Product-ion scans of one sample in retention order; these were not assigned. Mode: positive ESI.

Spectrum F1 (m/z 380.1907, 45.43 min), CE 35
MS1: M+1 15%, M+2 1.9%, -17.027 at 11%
peak 345.104 999; peak 362.108 29; peak 362.975 25

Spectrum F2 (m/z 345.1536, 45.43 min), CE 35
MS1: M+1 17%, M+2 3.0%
peak 126.970 46; peak 137.941 99; peak 164.892 59; peak 165.991 269; peak 182.955 588; peak 183.927 999; peak 200.946 189; peak 202.023 216; peak 208.100 70; peak 246.143 114; peak 278.895 320; peak 279.751 699; peak 292.145 506; peak 300.010 86; peak 309.962 176; peak 327.723 34; peak 328.341 253; peak 329.196 107

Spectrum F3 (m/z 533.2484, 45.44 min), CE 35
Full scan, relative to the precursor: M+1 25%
peak 371.249 266; peak 413.327 34; peak 443.352 23; peak 479.258 133; peak 497.310 251; peak 498.515 27; peak 515.258 999

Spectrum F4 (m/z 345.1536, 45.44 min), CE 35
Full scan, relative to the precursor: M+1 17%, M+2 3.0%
peak 126.920 55; peak 182.988 36; peak 184.090 52; peak 185.042 313; peak 202.871 301; peak 230.133 82; peak 279.700 29; peak 280.766 41; peak 283.199 26; peak 285.105 172; peak 293.017 174; peak 301.102 45; peak 311.115 323; peak 329.096 999

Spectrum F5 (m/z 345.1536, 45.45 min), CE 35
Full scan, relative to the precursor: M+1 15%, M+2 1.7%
peak 126.988 57; peak 184.987 302; peak 202.037 28; peak 202.940 215; peak 230.148 74; peak 280.803 35; peak 285.124 159; peak 293.160 192; peak 301.117 44; peak 311.142 311; peak 329.151 999

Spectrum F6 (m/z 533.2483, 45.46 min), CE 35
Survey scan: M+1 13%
peak 354.366 35; peak 371.167 258; peak 413.322 43; peak 461.016 27; peak 479.394 179; peak 497.314 353; peak 515.269 999

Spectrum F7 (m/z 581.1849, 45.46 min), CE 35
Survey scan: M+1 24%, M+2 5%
peak 398.843 100; peak 402.070 281; peak 404.917 131; peak 418.068 351; peak 419.162 207; peak 420.216 734; peak 436.189 220; peak 456.424 125; peak 460.001 135; peak 462.130 102; peak 481.181 160; peak 492.147 254; peak 497.828 100; peak 523.052 225; peak 528.137 93; peak 546.179 182; peak 563.579 210; peak 564.244 999

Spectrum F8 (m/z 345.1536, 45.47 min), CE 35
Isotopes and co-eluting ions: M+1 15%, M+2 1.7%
peak 126.901 52; peak 172.062 24; peak 183.076 39; peak 184.169 37; peak 185.022 335; peak 202.194 41; peak 203.071 214; peak 230.012 106; peak 274.107 24; peak 280.689 62; peak 283.185 32; peak 285.129 122; peak 293.182 128; peak 301.237 55; peak 311.238 329; peak 329.158 999

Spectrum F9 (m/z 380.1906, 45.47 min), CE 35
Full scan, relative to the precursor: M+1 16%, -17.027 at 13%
peak 187.953 27; peak 219.106 23; peak 237.238 60; peak 254.880 52; peak 258.026 27; peak 277.955 22; peak 321.060 63; peak 322.370 27; peak 345.188 39; peak 346.214 999; peak 362.406 67; peak 363.277 380

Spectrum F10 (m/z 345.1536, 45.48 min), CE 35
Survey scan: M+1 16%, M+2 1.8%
peak 126.972 40; peak 172.102 20; peak 182.945 34; peak 185.108 254; peak 203.035 203; peak 230.058 95; peak 265.165 27; peak 283.156 34; peak 285.143 116; peak 293.087 147; peak 301.046 30; peak 311.137 275; peak 329.121 999

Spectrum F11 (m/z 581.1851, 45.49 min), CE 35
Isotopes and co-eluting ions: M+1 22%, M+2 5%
peak 272.940 206; peak 274.173 189; peak 316.205 163; peak 402.254 329; peak 417.342 239; peak 418.182 294; peak 420.098 365; peak 436.069 554; peak 462.351 147; peak 492.358 190; peak 498.161 143; peak 522.117 163; peak 528.456 290; peak 537.045 190; peak 546.109 333; peak 562.966 180; peak 564.169 999; peak 565.252 175

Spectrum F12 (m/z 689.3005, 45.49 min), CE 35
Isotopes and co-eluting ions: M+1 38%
peak 275.137 197; peak 276.309 195; peak 291.059 385; peak 322.160 150; peak 345.137 999; peak 453.149 179; peak 495.499 118; peak 496.510 227; peak 523.412 163; peak 524.352 201; peak 527.271 547; peak 542.241 764; peak 583.888 133; peak 599.350 134; peak 611.423 151; peak 635.157 282; peak 653.175 147; peak 671.181 691

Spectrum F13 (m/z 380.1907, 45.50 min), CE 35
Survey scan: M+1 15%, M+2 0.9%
peak 290.951 50; peak 346.155 999; peak 363.250 71

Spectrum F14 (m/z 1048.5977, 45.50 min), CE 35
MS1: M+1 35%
peak 325.085 104; peak 440.319 95; peak 563.262 90; peak 573.271 88; peak 591.342 208; peak 604.656 138; peak 609.401 735; peak 622.352 314; peak 636.452 102; peak 737.597 358; peak 757.798 78; peak 802.502 50; peak 898.488 190; peak 915.479 401; peak 916.573 332; peak 933.535 999; peak 1030.451 339; peak 1031.490 168

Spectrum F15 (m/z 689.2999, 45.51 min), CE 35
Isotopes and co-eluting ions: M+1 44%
peak 256.039 62; peak 309.178 58; peak 321.192 251; peak 345.226 999; peak 389.187 115; peak 398.202 125; peak 399.101 67; peak 495.280 88; peak 496.557 101; peak 523.149 115; peak 524.557 547; peak 526.262 60; peak 542.485 767; peak 543.575 219; peak 563.357 312; peak 605.256 98; peak 653.129 202; peak 670.644 302

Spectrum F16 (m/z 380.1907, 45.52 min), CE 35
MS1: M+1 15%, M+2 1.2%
peak 338.184 27; peak 346.157 999; peak 363.053 180

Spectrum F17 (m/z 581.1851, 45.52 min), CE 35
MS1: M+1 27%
peak 315.210 163; peak 402.062 364; peak 412.246 128; peak 417.004 260; peak 418.152 511; peak 420.213 439; peak 436.011 776; peak 450.204 167; peak 461.103 157; peak 462.165 169; peak 520.351 186; peak 522.384 155; peak 528.164 314; peak 538.338 313; peak 546.080 183; peak 555.531 138; peak 563.645 514; peak 564.363 999

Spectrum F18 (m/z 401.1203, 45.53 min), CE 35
peak 238.166 63; peak 274.244 99; peak 281.267 66; peak 285.021 705; peak 286.175 842; peak 296.246 84; peak 311.027 980; peak 321.037 95; peak 328.966 236; peak 341.304 113; peak 343.207 99; peak 357.277 62; peak 365.296 191; peak 371.170 98; peak 374.115 78; peak 379.843 171; peak 383.320 999; peak 384.354 102

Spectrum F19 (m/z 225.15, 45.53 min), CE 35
peak 100.916 105; peak 106.960 176; peak 120.976 49; peak 122.987 25; peak 151.024 52; peak 161.183 45; peak 163.117 51; peak 164.975 38; peak 179.082 57; peak 180.961 191; peak 189.070 135; peak 207.140 999

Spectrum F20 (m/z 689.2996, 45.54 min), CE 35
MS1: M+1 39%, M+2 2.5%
peak 205.062 144; peak 275.319 195; peak 309.122 195; peak 321.372 331; peak 322.361 267; peak 327.167 150; peak 345.126 999; peak 453.055 168; peak 496.576 204; peak 523.244 349; peak 524.380 801; peak 526.518 268; peak 527.421 284; peak 541.510 359; peak 542.468 763; peak 635.012 220; peak 653.176 321; peak 671.367 798

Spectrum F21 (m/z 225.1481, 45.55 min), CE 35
peak 100.941 72; peak 107.023 195; peak 121.078 57; peak 148.997 20; peak 151.116 54; peak 161.124 40; peak 163.077 40; peak 164.980 39; peak 178.984 85; peak 181.058 213; peak 189.119 99; peak 207.044 999

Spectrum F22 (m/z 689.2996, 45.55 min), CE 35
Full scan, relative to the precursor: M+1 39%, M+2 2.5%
peak 251.078 77; peak 292.118 245; peak 323.384 78; peak 327.917 115; peak 333.216 82; peak 345.236 505; peak 346.032 206; peak 493.118 89; peak 497.415 97; peak 499.650 79; peak 510.272 321; peak 542.456 94; peak 543.412 136; peak 626.350 87; peak 636.259 150; peak 654.285 302; peak 672.312 999; peak 678.334 87

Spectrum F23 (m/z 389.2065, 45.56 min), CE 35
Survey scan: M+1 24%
peak 316.212 195; peak 343.281 22; peak 370.267 24; peak 371.396 69; peak 372.329 999

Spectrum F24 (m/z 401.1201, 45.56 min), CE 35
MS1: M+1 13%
peak 170.948 100; peak 192.892 86; peak 198.071 150; peak 239.047 90; peak 268.091 95; peak 285.123 341; peak 286.143 999; peak 288.361 122; peak 311.203 504; peak 322.275 98; peak 331.207 84; peak 337.329 76; peak 342.150 92; peak 365.738 127; peak 371.313 230; peak 383.338 490; peak 384.233 131; peak 392.730 698

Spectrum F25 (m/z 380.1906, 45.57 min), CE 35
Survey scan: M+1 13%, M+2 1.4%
peak 292.074 33; peak 311.132 459; peak 345.006 31; peak 347.189 999; peak 364.340 145; peak 365.105 343; peak 373.258 31

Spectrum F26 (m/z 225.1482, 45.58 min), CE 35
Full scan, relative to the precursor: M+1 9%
peak 100.942 94; peak 107.040 221; peak 121.071 48; peak 137.083 24; peak 151.056 70; peak 161.128 48; peak 163.068 54; peak 165.113 35; peak 179.092 57; peak 181.122 206; peak 189.178 131; peak 207.160 999

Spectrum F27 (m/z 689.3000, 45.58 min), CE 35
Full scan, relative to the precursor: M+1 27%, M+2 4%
peak 276.312 104; peak 277.327 94; peak 291.035 105; peak 306.293 89; peak 321.356 161; peak 345.207 210; peak 346.204 287; peak 509.932 144; peak 524.375 123; peak 527.763 300; peak 542.240 146; peak 564.484 121; peak 575.668 83; peak 599.757 127; peak 636.163 280; peak 654.483 145; peak 672.155 999; peak 673.679 116

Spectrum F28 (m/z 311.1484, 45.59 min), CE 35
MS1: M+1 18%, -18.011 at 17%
peak 108.958 29; peak 134.971 21; peak 139.071 34; peak 149.009 25; peak 163.023 53; peak 185.092 117; peak 217.097 44; peak 219.277 36; peak 229.160 30; peak 235.132 23; peak 247.200 120; peak 251.133 21; peak 257.131 22; peak 265.151 85; peak 275.178 111; peak 279.082 48; peak 293.165 999

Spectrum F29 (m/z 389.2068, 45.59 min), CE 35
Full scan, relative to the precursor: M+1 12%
peak 316.303 182; peak 343.235 23; peak 354.266 21; peak 371.262 56; peak 372.245 999

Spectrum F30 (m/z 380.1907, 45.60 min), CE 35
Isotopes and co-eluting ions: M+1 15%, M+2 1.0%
peak 291.208 21; peak 311.284 576; peak 345.141 69; peak 346.423 119; peak 347.179 999; peak 363.228 20; peak 364.771 677

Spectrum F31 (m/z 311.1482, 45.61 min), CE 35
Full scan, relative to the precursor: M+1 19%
peak 135.056 38; peak 137.076 26; peak 139.033 31; peak 149.039 25; peak 163.032 41; peak 185.096 98; peak 201.195 27; peak 217.148 52; peak 219.192 27; peak 229.166 25; peak 247.153 120; peak 251.094 20; peak 265.196 70; peak 275.157 91; peak 279.155 23; peak 293.125 999

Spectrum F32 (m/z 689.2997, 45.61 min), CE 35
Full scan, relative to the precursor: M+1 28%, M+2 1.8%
peak 200.764 172; peak 204.152 479; peak 292.039 151; peak 309.009 217; peak 328.139 169; peak 345.147 528; peak 346.010 397; peak 496.800 185; peak 497.534 146; peak 525.339 424; peak 542.498 208; peak 543.370 154; peak 590.807 253; peak 601.296 290; peak 644.721 161; peak 654.267 148; peak 667.322 158; peak 672.305 999

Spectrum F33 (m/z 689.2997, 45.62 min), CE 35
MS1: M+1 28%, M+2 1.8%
peak 245.092 212; peak 251.262 135; peak 291.242 120; peak 292.300 312; peak 327.194 172; peak 417.192 410; peak 508.445 147; peak 525.490 191; peak 527.475 333; peak 529.149 999; peak 601.121 120; peak 630.317 248; peak 636.783 151; peak 653.219 127; peak 655.449 329; peak 663.538 178; peak 672.917 968; peak 673.607 488

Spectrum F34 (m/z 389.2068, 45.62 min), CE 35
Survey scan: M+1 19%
peak 316.205 210; peak 371.395 82; peak 372.319 999

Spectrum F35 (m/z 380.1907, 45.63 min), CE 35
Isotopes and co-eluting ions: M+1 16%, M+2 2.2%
peak 311.135 495; peak 345.079 52; peak 346.994 999; peak 364.439 99; peak 365.072 476

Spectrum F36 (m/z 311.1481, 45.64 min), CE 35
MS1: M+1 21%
peak 108.947 25; peak 139.000 32; peak 149.021 33; peak 163.024 47; peak 185.051 94; peak 201.142 31; peak 217.161 49; peak 219.088 37; peak 229.091 26; peak 237.223 26; peak 247.164 138; peak 251.198 22; peak 265.213 82; peak 275.104 112; peak 279.149 34; peak 293.154 999

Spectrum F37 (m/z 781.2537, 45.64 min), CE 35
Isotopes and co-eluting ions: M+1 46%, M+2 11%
peak 255.176 40; peak 297.174 119; peak 299.078 196; peak 327.174 58; peak 356.909 81; peak 358.892 215; peak 399.162 61; peak 417.166 999; peak 419.125 833; peak 588.900 36; peak 601.066 67; peak 618.534 138; peak 619.268 472; peak 661.124 54; peak 690.404 53; peak 721.070 113; peak 745.411 53; peak 763.006 195

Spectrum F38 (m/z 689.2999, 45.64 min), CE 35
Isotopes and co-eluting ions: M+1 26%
peak 293.223 124; peak 311.352 194; peak 344.992 302; peak 346.082 177; peak 347.062 278; peak 385.088 134; peak 391.396 189; peak 417.947 156; peak 419.081 145; peak 511.247 221; peak 529.359 521; peak 546.290 168; peak 571.054 156; peak 601.150 135; peak 647.467 129; peak 655.078 200; peak 673.220 999; peak 681.513 243

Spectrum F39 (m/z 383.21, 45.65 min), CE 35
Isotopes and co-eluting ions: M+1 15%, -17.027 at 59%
peak 150.023 22; peak 193.021 23; peak 290.973 30; peak 292.719 49; peak 297.104 44; peak 312.184 500; peak 317.205 20; peak 326.951 24; peak 329.092 30; peak 329.875 37; peak 345.061 22; peak 346.995 120; peak 348.085 999; peak 364.900 183; peak 365.858 200; peak 374.331 88

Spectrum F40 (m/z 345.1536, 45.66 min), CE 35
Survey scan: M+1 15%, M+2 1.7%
peak 126.999 48; peak 137.056 31; peak 155.070 24; peak 165.085 173; peak 182.979 999; peak 200.875 326; peak 245.185 49; peak 263.166 24; peak 273.172 22; peak 277.962 75; peak 291.034 459; peak 308.978 212; peak 327.133 372

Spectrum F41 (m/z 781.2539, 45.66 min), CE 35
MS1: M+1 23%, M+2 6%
peak 297.095 184; peak 299.127 262; peak 327.067 177; peak 328.976 80; peak 357.036 126; peak 358.961 278; peak 399.150 104; peak 401.160 119; peak 417.103 999; peak 418.383 181; peak 419.195 882; peak 601.223 141; peak 618.476 162; peak 619.142 661; peak 661.036 106; peak 690.894 141; peak 721.041 323; peak 763.086 331

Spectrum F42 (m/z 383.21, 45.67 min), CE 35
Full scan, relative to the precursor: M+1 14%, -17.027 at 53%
peak 291.037 92; peak 293.214 59; peak 302.721 32; peak 308.976 82; peak 311.094 129; peak 312.190 769; peak 323.197 50; peak 329.371 138; peak 341.931 37; peak 343.110 101; peak 345.229 114; peak 346.034 67; peak 347.098 281; peak 348.117 999; peak 365.219 499; peak 366.034 696; peak 374.229 550; peak 375.008 54

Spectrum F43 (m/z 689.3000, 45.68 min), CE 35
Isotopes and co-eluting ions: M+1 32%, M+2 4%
peak 284.207 99; peak 299.132 151; peak 327.204 201; peak 345.077 351; peak 417.166 91; peak 418.055 94; peak 419.012 207; peak 529.224 349; peak 543.172 170; peak 576.977 95; peak 601.189 95; peak 613.796 177; peak 637.264 111; peak 649.197 94; peak 655.439 390; peak 657.730 175; peak 667.303 77; peak 673.254 999

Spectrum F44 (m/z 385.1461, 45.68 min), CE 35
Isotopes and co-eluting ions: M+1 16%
peak 225.116 230; peak 267.096 58; peak 282.212 285; peak 283.190 93; peak 295.263 70; peak 296.183 70; peak 297.203 391; peak 323.130 25; peak 327.239 999; peak 328.244 29; peak 339.134 31; peak 341.254 490; peak 351.170 36; peak 357.278 36; peak 368.292 119; peak 369.281 569; peak 370.236 37; peak 378.307 28

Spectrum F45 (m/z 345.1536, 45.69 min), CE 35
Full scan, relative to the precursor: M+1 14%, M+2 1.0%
peak 126.880 56; peak 136.961 23; peak 155.043 23; peak 165.068 152; peak 182.932 999; peak 200.960 253; peak 245.121 34; peak 260.899 22; peak 273.149 27; peak 277.971 103; peak 278.781 503; peak 291.080 558; peak 309.125 197; peak 327.090 408

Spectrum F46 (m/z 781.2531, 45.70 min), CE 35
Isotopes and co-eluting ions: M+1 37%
peak 297.043 173; peak 299.186 233; peak 327.127 142; peak 329.257 110; peak 347.127 166; peak 357.200 167; peak 358.913 372; peak 399.149 218; peak 401.121 175; peak 417.030 933; peak 419.145 957; peak 589.348 183; peak 618.460 145; peak 619.159 999; peak 691.215 163; peak 720.942 430; peak 759.533 120; peak 762.884 380

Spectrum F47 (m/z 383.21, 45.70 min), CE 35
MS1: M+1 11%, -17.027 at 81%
peak 184.795 44; peak 290.994 119; peak 291.999 83; peak 292.734 61; peak 311.309 57; peak 312.155 844; peak 329.050 105; peak 330.035 55; peak 337.275 123; peak 338.131 59; peak 343.028 127; peak 344.997 83; peak 348.223 999; peak 365.252 698; peak 366.048 861; peak 369.325 45; peak 374.195 585; peak 374.889 97

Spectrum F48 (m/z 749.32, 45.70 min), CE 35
peak 369.098 41; peak 385.232 48; peak 387.156 430; peak 401.118 68; peak 425.173 78; peak 440.978 37; peak 497.356 37; peak 531.251 39; peak 569.061 125; peak 587.247 604; peak 588.646 33; peak 629.102 38; peak 641.367 35; peak 659.023 100; peak 689.090 38; peak 695.117 186; peak 713.099 264; peak 731.135 999

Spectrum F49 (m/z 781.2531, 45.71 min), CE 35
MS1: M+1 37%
peak 270.987 96; peak 281.183 83; peak 299.080 203; peak 329.032 86; peak 359.046 421; peak 361.087 40; peak 401.130 80; peak 417.189 54; peak 418.444 172; peak 419.215 999; peak 420.261 54; peak 421.106 167; peak 621.064 639; peak 662.980 60; peak 692.832 42; peak 723.083 272; peak 747.246 40; peak 765.058 248

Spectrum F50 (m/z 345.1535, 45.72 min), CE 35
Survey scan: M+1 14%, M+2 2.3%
peak 126.901 64; peak 137.060 24; peak 155.054 40; peak 165.050 196; peak 182.935 999; peak 200.947 382; peak 245.121 71; peak 261.064 22; peak 263.013 36; peak 273.212 23; peak 291.090 594; peak 309.088 283; peak 327.115 461

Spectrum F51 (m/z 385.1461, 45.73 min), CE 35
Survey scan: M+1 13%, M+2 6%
peak 223.128 103; peak 265.197 91; peak 277.033 25; peak 295.237 999; peak 296.207 20; peak 325.154 250; peak 337.142 28; peak 349.326 29; peak 355.230 52; peak 367.137 442; peak 368.229 24

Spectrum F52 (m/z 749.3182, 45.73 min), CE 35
peak 369.273 118; peak 385.204 177; peak 387.023 288; peak 401.256 99; peak 425.334 114; peak 441.203 74; peak 512.578 78; peak 551.231 110; peak 569.168 79; peak 587.214 999; peak 603.426 83; peak 605.383 97; peak 629.320 162; peak 659.075 187; peak 713.131 511; peak 730.676 214; peak 731.328 981; peak 732.725 88

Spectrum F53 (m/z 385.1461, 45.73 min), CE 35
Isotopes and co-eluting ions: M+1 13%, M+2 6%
peak 225.158 371; peak 267.083 69; peak 282.212 278; peak 283.184 140; peak 295.202 50; peak 296.128 147; peak 297.149 464; peak 298.143 25; peak 323.271 107; peak 327.172 999; peak 328.148 26; peak 341.245 632; peak 351.288 65; peak 356.280 20; peak 368.197 105; peak 369.213 815; peak 370.096 23

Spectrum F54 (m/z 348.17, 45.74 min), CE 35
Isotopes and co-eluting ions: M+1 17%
peak 127.019 51; peak 185.002 193; peak 186.068 234; peak 202.886 219; peak 204.034 229; peak 256.203 47; peak 269.902 31; peak 271.194 50; peak 281.918 33; peak 284.072 44; peak 286.175 85; peak 287.876 30; peak 294.124 223; peak 302.221 105; peak 312.206 394; peak 329.114 225; peak 330.136 999; peak 331.038 87

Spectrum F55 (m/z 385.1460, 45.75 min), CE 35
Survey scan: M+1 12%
peak 223.181 75; peak 265.148 77; peak 277.005 22; peak 295.138 999; peak 325.149 231; peak 349.137 53; peak 355.327 56; peak 367.126 438; peak 368.235 25

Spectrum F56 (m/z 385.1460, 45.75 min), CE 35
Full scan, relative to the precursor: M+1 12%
peak 225.147 290; peak 267.250 89; peak 282.181 273; peak 283.253 87; peak 295.223 38; peak 296.287 157; peak 297.248 385; peak 323.292 103; peak 327.166 999; peak 341.264 454; peak 350.206 22; peak 351.204 47; peak 356.070 21; peak 357.126 36; peak 369.275 563

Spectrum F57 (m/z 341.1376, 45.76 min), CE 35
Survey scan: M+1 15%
peak 137.048 89; peak 187.127 56; peak 189.062 24; peak 217.115 55; peak 239.099 27; peak 263.180 34; peak 271.257 43; peak 291.187 265; peak 309.277 36; peak 311.241 217; peak 313.324 31; peak 323.216 999

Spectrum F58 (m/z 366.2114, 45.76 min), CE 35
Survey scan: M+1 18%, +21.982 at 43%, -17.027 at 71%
peak 186.165 73; peak 187.051 336; peak 204.108 291; peak 207.105 45; peak 254.066 51; peak 271.206 45; peak 276.099 55; peak 293.072 62; peak 296.186 40; peak 303.057 62; peak 320.387 43; peak 322.288 84; peak 331.129 77; peak 338.304 83; peak 348.139 336; peak 348.953 999; peak 353.655 41; peak 357.705 87

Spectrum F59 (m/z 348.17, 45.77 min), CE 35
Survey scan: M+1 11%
peak 127.034 110; peak 127.942 39; peak 185.173 378; peak 186.072 460; peak 203.113 248; peak 204.003 222; peak 239.228 41; peak 271.303 38; peak 274.109 51; peak 275.144 58; peak 281.768 79; peak 294.031 445; peak 302.084 62; peak 311.188 80; peak 312.297 407; peak 329.353 316; peak 330.215 999; peak 331.041 109

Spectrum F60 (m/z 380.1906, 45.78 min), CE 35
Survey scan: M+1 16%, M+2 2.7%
peak 345.126 999; peak 362.423 29

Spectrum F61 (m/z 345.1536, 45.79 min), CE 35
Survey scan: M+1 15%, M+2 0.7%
peak 126.960 137; peak 165.070 107; peak 166.058 115; peak 182.926 492; peak 183.970 741; peak 200.911 205; peak 202.022 278; peak 246.037 49; peak 262.005 37; peak 264.032 81; peak 278.261 37; peak 280.168 63; peak 284.027 37; peak 291.997 862; peak 309.874 457; peak 328.210 999; peak 328.994 29; peak 337.063 35

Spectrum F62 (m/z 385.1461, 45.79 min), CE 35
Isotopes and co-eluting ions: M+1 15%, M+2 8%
peak 223.134 84; peak 265.110 99; peak 295.129 999; peak 325.151 197; peak 349.015 31; peak 355.265 39; peak 367.196 393; peak 368.208 25

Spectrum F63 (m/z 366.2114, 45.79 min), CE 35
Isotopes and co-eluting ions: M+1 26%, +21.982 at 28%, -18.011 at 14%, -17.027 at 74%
peak 186.999 456; peak 203.105 51; peak 204.041 381; peak 248.984 69; peak 264.078 51; peak 276.145 102; peak 305.939 33; peak 307.857 51; peak 312.272 35; peak 317.325 33; peak 320.061 48; peak 320.892 52; peak 322.210 64; peak 330.132 78; peak 331.150 107; peak 348.185 999; peak 349.045 524; peak 357.005 31

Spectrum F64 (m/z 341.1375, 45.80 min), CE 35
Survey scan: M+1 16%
peak 136.971 95; peak 175.027 26; peak 187.073 45; peak 189.064 38; peak 217.131 66; peak 239.136 41; peak 263.187 25; peak 271.210 66; peak 279.163 22; peak 291.110 219; peak 295.231 20; peak 297.219 28; peak 305.214 23; peak 311.201 179; peak 313.152 40; peak 323.142 999

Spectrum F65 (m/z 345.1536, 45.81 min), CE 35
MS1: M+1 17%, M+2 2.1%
peak 109.050 22; peak 126.984 127; peak 144.972 23; peak 182.842 21; peak 185.099 788; peak 203.046 693; peak 265.133 31; peak 270.256 24; peak 274.092 39; peak 275.134 40; peak 280.771 83; peak 285.072 21; peak 293.049 589; peak 311.085 590; peak 329.093 999; peak 330.080 24

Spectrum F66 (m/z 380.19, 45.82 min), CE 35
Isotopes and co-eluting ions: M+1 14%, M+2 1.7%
peak 345.124 999; peak 362.220 47

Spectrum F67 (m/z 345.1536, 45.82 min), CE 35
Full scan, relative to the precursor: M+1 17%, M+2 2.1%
peak 108.975 39; peak 127.031 71; peak 127.906 92; peak 156.108 43; peak 165.204 80; peak 166.040 124; peak 183.009 698; peak 184.016 699; peak 200.762 108; peak 201.982 281; peak 274.246 39; peak 278.803 63; peak 279.728 604; peak 287.225 72; peak 292.046 999; peak 310.053 380; peak 315.186 71; peak 328.246 834

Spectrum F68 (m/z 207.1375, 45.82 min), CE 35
peak 119.045 33; peak 121.092 35; peak 123.032 37; peak 133.032 20; peak 135.070 20; peak 137.085 82; peak 147.030 148; peak 149.012 368; peak 151.021 126; peak 161.127 263; peak 163.051 27; peak 165.030 240; peak 171.065 39; peak 179.122 127; peak 189.030 999

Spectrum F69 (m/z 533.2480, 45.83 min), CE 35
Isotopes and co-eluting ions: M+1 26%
peak 371.260 193; peak 413.299 82; peak 479.347 123; peak 497.331 224; peak 515.263 999; peak 516.309 24

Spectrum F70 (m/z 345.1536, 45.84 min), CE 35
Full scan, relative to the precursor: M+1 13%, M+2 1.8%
peak 126.986 148; peak 183.013 25; peak 184.985 854; peak 203.016 755; peak 269.168 25; peak 274.022 56; peak 275.109 23; peak 280.758 82; peak 293.086 720; peak 301.180 21; peak 311.146 476; peak 329.100 999; peak 330.140 45

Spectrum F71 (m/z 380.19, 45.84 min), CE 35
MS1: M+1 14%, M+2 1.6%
peak 345.059 999; peak 362.377 44

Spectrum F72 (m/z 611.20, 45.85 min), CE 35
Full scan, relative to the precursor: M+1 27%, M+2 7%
peak 287.082 320; peak 303.197 686; peak 413.220 363; peak 428.669 174; peak 431.155 202; peak 447.399 141; peak 449.089 412; peak 464.083 141; peak 465.041 665; peak 484.257 233; peak 489.252 244; peak 515.787 295; peak 565.526 353; peak 567.371 446; peak 575.151 382; peak 581.349 161; peak 592.187 488; peak 593.222 999

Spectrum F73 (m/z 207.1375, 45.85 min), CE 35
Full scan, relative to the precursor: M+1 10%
peak 104.968 23; peak 118.974 22; peak 120.841 32; peak 122.948 52; peak 133.087 40; peak 135.125 23; peak 136.991 82; peak 147.005 83; peak 149.095 360; peak 151.129 133; peak 161.078 177; peak 162.992 36; peak 165.081 264; peak 171.084 60; peak 179.190 112; peak 189.038 999

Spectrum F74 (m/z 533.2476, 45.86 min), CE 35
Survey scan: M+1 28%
peak 353.198 26; peak 371.175 172; peak 413.239 39; peak 479.342 111; peak 497.250 205; peak 498.292 28; peak 515.281 999

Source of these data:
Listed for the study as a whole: food metagenome, blank sample
Instrument: LTQ-FT (Thermo Fisher Scientific)
Sample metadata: organism: food metagenome; food: Honey
Data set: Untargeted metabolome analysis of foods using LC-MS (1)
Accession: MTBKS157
